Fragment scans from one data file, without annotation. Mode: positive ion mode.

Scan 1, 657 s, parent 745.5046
peak_mz: 102.0678,292.0196,439.1976,615.3020,649.4183,707.3573,727.4960,743.5631,745.5078
Abund: 6,5,7,5,1,5,2,6,100

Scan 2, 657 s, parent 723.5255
peak_mz: 109.0765,133.0888,147.1111,309.2773,309.2801,309.2829,309.2856,441.3562,706.5212,721.4519,721.4858,723.5247,723.5289,723.5332
Abund: 35,22,21,37,24,100,24,36,22,22,21,38,32,58

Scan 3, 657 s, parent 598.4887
peak_mz: 127.0409,133.0688,171.0828,349.1688,371.2280,394.1823,409.2260,420.2416,465.2898,581.4620,581.4697,598.4885,598.4924,598.4963
Abund: 20,19,19,19,44,19,29,18,50,34,71,27,80,100

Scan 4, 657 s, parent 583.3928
peak_mz: 188.0722,234.0745,306.0979,306.1007,362.1650,363.1642,436.2320,436.2419,492.2925,492.2961,492.2996,492.3031,493.2993,493.3064
Abund: 30,28,30,35,30,33,47,46,100,36,67,28,37,33

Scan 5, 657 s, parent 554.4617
peak_mz: 133.0888,309.1939,327.2019,537.4291,537.4327,537.4364,537.4401,537.4474,538.4407,538.4443,554.4576,554.4613,554.4650,554.4688
Abund: 17,17,32,18,22,77,75,38,47,22,19,61,41,100

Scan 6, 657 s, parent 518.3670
peak_mz: 151.0763,151.0801,155.0745,167.0718,177.0580,241.0721,297.1375,372.2121,427.2681,427.2713,427.2746,427.2779,428.2780,428.2813
Abund: 24,15,17,23,18,21,47,16,27,100,57,13,15,18

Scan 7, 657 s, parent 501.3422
peak_mz: 127.0391,139.0760,141.0585,149.0630,167.0718,169.0508,241.0721,241.0771,253.1490,297.1294,297.1375,371.2097,427.2713,483.2707
Abund: 42,39,64,51,56,49,78,46,43,67,49,48,100,40

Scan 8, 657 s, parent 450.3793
peak_mz: 131.0711,133.1052,239.1499,239.1548,283.2613,283.2666,283.2692,283.2719,284.2675,284.2701,284.2728,367.1774,369.1453,433.3554
Abund: 44,39,18,23,27,69,100,26,32,53,25,27,20,20

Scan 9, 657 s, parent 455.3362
peak_mz: 109.0286,136.9762,361.3505,386.2224,455.3357,455.3390
Abund: 4,4,5,1,100,45

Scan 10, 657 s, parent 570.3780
peak_mz: 101.0613,103.0777,117.0962,137.1539,217.1094,229.1468,237.1600,253.1641,363.9234,364.9159,378.2393,411.2777,426.2920,451.7952
Abund: 100,68,53,63,52,60,54,65,59,64,55,59,52,60

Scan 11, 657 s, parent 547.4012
peak_mz: 99.0821,113.0600,113.0617,113.0634,114.0654,175.1350,213.1298,213.1321,240.1774,291.2208,300.6975,353.2408,532.8376,547.3991
Abund: 6,59,100,30,7,6,7,7,7,6,9,7,5,6

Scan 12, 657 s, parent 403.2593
peak_mz: 139.0052,175.1538,216.0930,265.2302,321.2097,403.2572,403.2604,403.2636
Abund: 2,2,1,1,1,18,100,31

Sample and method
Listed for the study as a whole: Penicillium atramentosum, Vibrio cholerae O1 biovar El Tor
Instrument: timsTOF fleX
Study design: Raw timsTOF fleX data were converted to open formats (mzML, imzML) with the TIMSCONVERT workflow to preserve ion mobility data. Samples include extracts from Penicillium atramentosum and Vibrio cholerae, alongside a methanol solvent control.
Preparation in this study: LC-TIMS-MS/MS and MALDI-TIMS-qTOF imaging on a timsTOF fleX; samples at 1 mg/mL in methanol.
Method: timsTOF fleX
Dataset: TIMSCONVERT Raw Data LC-TIMS-MS/MS MALDI-TIMS-qTOF-DD MAALDI-TIMS-qTOF-IMS
Tags: timsconvert, penicillium, vibrio cholerae
